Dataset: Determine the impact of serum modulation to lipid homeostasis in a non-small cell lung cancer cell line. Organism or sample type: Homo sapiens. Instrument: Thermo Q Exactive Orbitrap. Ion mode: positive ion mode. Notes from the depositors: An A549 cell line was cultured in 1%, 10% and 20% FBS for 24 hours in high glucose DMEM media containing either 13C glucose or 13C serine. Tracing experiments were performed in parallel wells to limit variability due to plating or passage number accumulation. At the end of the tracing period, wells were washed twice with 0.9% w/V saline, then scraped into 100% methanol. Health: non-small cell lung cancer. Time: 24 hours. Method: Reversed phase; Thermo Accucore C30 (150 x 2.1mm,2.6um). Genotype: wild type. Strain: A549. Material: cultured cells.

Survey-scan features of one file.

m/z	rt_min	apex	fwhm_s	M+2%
401.157	2.36	4.7e5	30	-
434.274	2.36	4.5e5	40	-
394.243	2.36	4.0e5	32	-
430.243	2.36	3.6e5	28	-
446.274	2.36	3.3e5	37	-
490.301	2.36	3.2e5	40	-
471.199	2.36	3.2e5	31	-
441.246	2.36	3.1e5	27	-
367.209	2.36	3.1e5	30	-
290.196	2.36	3.1e5	30	-
355.151	2.36	3.0e5	30	-
411.178	2.36	2.8e5	30	-
255.159	2.36	2.7e5	34	-
304.212	2.36	2.6e5	33	-
311.185	2.36	2.5e5	32	-
297.110	2.36	2.2e5	27	-
351.120	2.36	2.2e5	24	-
550.322	2.36	2.2e5	40	-
379.151	2.36	2.1e5	28	-
615.403	2.36	2.1e5	28	-
377.236	2.36	1.9e5	28	-
269.138	2.36	1.8e5	14	-
343.151	2.36	1.8e5	29	-
369.167	2.36	1.8e5	31	-
518.296	2.36	1.7e5	37	-
455.262	2.36	1.7e5	25	-
467.261	2.36	1.6e5	31	-
508.311	2.36	1.5e5	40	-
466.264	2.36	1.5e5	35	-
229.143	2.36	1.4e5	29	-
555.278	2.36	1.3e5	23	-
328.211	2.36	1.3e5	30	-
273.169	2.36	1.3e5	24	-
410.238	2.36	1.1e5	10	-
407.146	2.36	1.1e5	16	-
341.136	2.37	6.5e5	28	-
390.248	2.37	5.2e5	40	-
413.157	2.37	5.0e5	30	-
450.269	2.37	4.8e5	36	-
385.162	2.37	4.6e5	29	-
378.248	2.37	3.4e5	39	-
452.249	2.37	2.8e5	39	-
439.173	2.37	2.8e5	31	-
323.184	2.37	2.1e5	30	-
397.126	2.37	1.5e5	26	-
251.164	2.37	1.5e5	34	-
443.167	2.37	1.4e5	29	-
271.190	2.37	1.3e5	28	-
431.204	2.37	1.2e5	17	-
383.242	2.37	1.2e5	35	-
383.146	2.38	7.8e5	31	-
429.188	2.38	2.5e5	35	-
323.125	2.38	2.0e5	26	-
425.251	2.38	1.7e5	31	-
299.148	2.38	1.7e5	7	-
504.316	2.38	1.5e5	52	-
527.225	2.38	1.5e5	33	-
492.316	2.38	1.3e5	46	-
395.183	2.38	1.2e5	26	-
479.260	2.38	1.2e5	9	-
357.131	2.39	9.1e5	30	-
420.259	2.39	6.2e5	38	-
453.188	2.39	2.8e5	30	-
359.146	2.39	2.7e5	28	-
469.183	2.39	2.7e5	30	-
325.201	2.39	2.4e5	47	-
315.180	2.39	2.4e5	26	-
315.120	2.39	2.4e5	27	-
464.285	2.39	1.9e5	47	-
532.311	2.39	1.8e5	41	-
411.235	2.39	1.8e5	29	-
473.178	2.39	1.8e5	31	-
330.227	2.39	1.8e5	36	-
265.143	2.39	1.7e5	26	-
478.301	2.39	1.7e5	45	-
471.256	2.39	1.7e5	23	-
392.264	2.39	1.5e5	40	-
529.241	2.39	1.4e5	31	-
287.185	2.39	1.4e5	28	-
351.215	2.39	1.2e5	40	-
553.298	2.39	1.2e5	11	-
467.167	2.39	1.2e5	7	-
243.159	2.39	1.1e5	28	-
474.306	2.40	2.0e5	46	-
534.327	2.40	2.0e5	41	-
329.195	2.40	1.8e5	35	-
443.204	2.40	1.7e5	33	-
467.204	2.40	1.6e5	31	-
369.226	2.40	1.6e5	46	-
295.190	2.40	1.5e5	44	-
431.168	2.40	1.3e5	31	-
373.162	2.41	2.5e5	29	-
269.174	2.42	1.9e5	36	-
448.290	2.42	1.8e5	52	-
384.150	2.42	1.3e5	25	-
345.190	2.42	1.3e5	28	-
352.233	2.42	1.1e5	21	-
253.180	2.43	1.4e5	33	-
327.216	2.43	1.1e5	33	-
287.089	2.43	1.0e5	6	-
437.193	2.44	1.7e5	31	-
331.190	2.44	1.5e5	29	-
469.220	2.44	1.2e5	28	-
513.246	2.44	1.1e5	22	-
381.167	2.45	3.1e5	30	-
413.193	2.45	1.8e5	31	-
265.180	2.45	9.9e4	22	-
476.285	2.46	5.4e5	44	-
404.264	2.46	4.4e5	43	-
492.280	2.46	4.0e5	55	-
457.183	2.46	4.0e5	33	-
418.279	2.46	2.4e5	44	-
348.238	2.46	2.1e5	45	-
513.210	2.46	1.8e5	41	-
515.225	2.46	1.7e5	33	-
439.209	2.46	1.6e5	30	-
342.227	2.46	1.5e5	34	-
481.219	2.46	1.5e5	25	-
313.201	2.46	1.5e5	29	-
516.316	2.46	1.5e5	55	-
339.216	2.46	1.2e5	47	-
288.216	2.46	1.2e5	26	-
387.178	2.46	1.1e5	27	-
416.176	2.46	1.0e5	17	-
263.164	2.46	1.0e5	19	-
571.251	2.46	1.0e5	26	-
590.353	2.46	9.8e4	42	-
441.188	2.47	4.8e5	32	-
374.253	2.47	2.4e5	40	-
386.253	2.47	2.2e5	40	-
499.230	2.47	1.7e5	32	-
485.214	2.47	1.4e5	31	-
283.190	2.47	1.3e5	35	-
564.338	2.47	1.1e5	41	-
351.156	2.47	1.1e5	21	-
339.156	2.47	1.1e5	21	-
364.232	2.48	3.6e5	37	-
325.141	2.48	1.9e5	30	-
383.183	2.48	1.6e5	30	-
511.230	2.48	1.6e5	30	-
457.219	2.48	1.5e5	31	-
546.327	2.48	1.4e5	43	-
307.190	2.48	1.2e5	20	-
309.206	2.48	1.1e5	49	-
423.178	2.49	2.3e5	32	-
362.253	2.49	1.8e5	43	-
281.175	2.49	1.6e5	33	-
459.199	2.49	1.3e5	35	-
321.168	2.49	1.1e5	4	-
393.286	2.50	2.4e5	33	-
425.193	2.50	2.4e5	32	-
483.235	2.50	9.9e4	22	-
455.204	2.51	3.0e5	33	-
400.269	2.51	1.5e5	48	-
299.149	2.51	1.1e5	12	-
460.290	2.52	3.2e5	44	-
497.214	2.52	2.0e5	40	-
376.259	2.54	4.7e5	35	-
253.144	2.54	1.3e5	13	-
400.145	2.55	1.6e5	34	-
444.295	2.55	1.2e5	51	-
318.227	2.57	1.8e5	38	-
344.243	2.57	1.7e5	40	-
332.243	2.57	1.4e5	46	-
518.332	2.57	1.1e5	49	-
275.277	2.62	2.6e5	35	-
237.185	2.62	1.0e5	33	-
462.306	2.64	1.3e5	47	-
402.285	2.65	1.3e5	51	-
388.269	2.67	1.9e5	51	-
346.259	2.67	9.8e4	47	-
432.295	2.68	1.1e5	46	-
285.290	2.70	5.6e5	37	-
295.227	2.71	1.1e5	56	-
343.295	2.79	3.7e5	37	-
240.232	2.80	3.7e5	37	-
301.285	2.80	3.0e5	36	-
230.248	2.86	5.8e5	39	-
279.232	2.99	1.0e5	61	-
297.242	3.07	1.1e5	53	-
298.347	3.43	1.4e5	53	-
267.172	3.57	8.9e5	41	-
313.321	3.57	1.3e5	40	-
371.326	3.71	3.5e5	42	-
399.251	3.74	3.3e5	46	-
268.263	3.74	2.1e5	40	-
329.316	3.75	1.1e5	45	-
264.253	4.10	2.0e5	45	-
334.337	4.11	1.7e5	50	-
258.279	4.12	2.1e5	44	-
494.324	4.13	1.0e5	46	-
240.268	4.13	1.0e5	50	-
247.227	4.15	2.5e5	44	-
522.319	4.33	1.9e5	42	-
289.323	4.41	3.2e5	41	-
544.340	4.45	9.8e4	46	-
502.293	4.52	2.2e5	44	-
307.333	4.53	2.1e5	44	-
572.334	4.53	1.4e5	46	-
505.303	4.54	1.4e5	45	-
